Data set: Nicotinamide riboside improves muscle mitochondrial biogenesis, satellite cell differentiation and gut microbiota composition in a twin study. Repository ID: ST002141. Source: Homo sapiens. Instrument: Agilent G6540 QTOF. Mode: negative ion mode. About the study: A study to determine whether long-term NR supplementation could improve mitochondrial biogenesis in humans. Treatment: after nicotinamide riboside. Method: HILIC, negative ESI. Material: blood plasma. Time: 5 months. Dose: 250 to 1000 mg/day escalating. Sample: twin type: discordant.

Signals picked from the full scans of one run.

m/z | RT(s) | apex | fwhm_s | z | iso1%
578.999 | 416 | 1.0e3 | 12 | - | -
438.996 | 416 | 9.7e2 | 11 | - | -
428.991 | 416 | 9.1e2 | 18 | - | -
444.994 | 416 | 9.3e2 | 9 | - | -
500.999 | 416 | 8.9e2 | 12 | - | -
226.993 | 417 | 1.0e3 | 10 | - | -
341.000 | 417 | 9.3e2 | 14 | - | -
346.996 | 417 | 8.5e2 | 5 | - | -
563.000 | 417 | 8.2e2 | 6 | - | -
300.993 | 418 | 9.3e2 | 19 | - | -
547.007 | 418 | 9.2e2 | 11 | - | -
400.988 | 418 | 8.8e2 | 6 | - | -
238.994 | 418 | 8.6e2 | 4 | - | -
424.991 | 418 | 8.3e2 | 7 | - | -
384.996 | 419 | 9.2e2 | 20 | - | -
492.997 | 419 | 8.2e2 | 35 | - | -
470.994 | 419 | 8.9e2 | 17 | - | -
336.993 | 419 | 8.5e2 | 7 | - | -
308.998 | 420 | 1.2e3 | 68 | - | -
396.992 | 420 | 9.3e2 | 16 | - | -
406.993 | 420 | 9.0e2 | 8 | - | -
845.011 | 420 | 9.0e2 | 5 | - | -
344.986 | 421 | 1.0e3 | 4 | - | -
432.995 | 421 | 8.4e2 | 16 | - | -
581.005 | 422 | 8.9e2 | 4 | - | -
615.003 | 422 | 8.5e2 | 7 | - | -
499.000 | 422 | 8.3e2 | 10 | - | -
390.997 | 423 | 1.0e3 | 32 | - | -
435.000 | 423 | 9.9e2 | 7 | - | -
696.989 | 423 | 9.1e2 | 4 | - | -
486.993 | 423 | 8.7e2 | 24 | - | -
322.996 | 423 | 8.5e2 | 8 | - | -
485.001 | 423 | 8.2e2 | 6 | - | -
488.999 | 424 | 8.6e2 | 5 | - | -
440.997 | 425 | 1.0e3 | 36 | - | -
455.001 | 425 | 9.3e2 | 20 | - | -
418.995 | 425 | 8.3e2 | 3 | - | -
522.995 | 425 | 1.1e3 | 25 | - | -
332.996 | 425 | 9.1e2 | 20 | - | -
602.994 | 425 | 8.5e2 | 18 | - | -
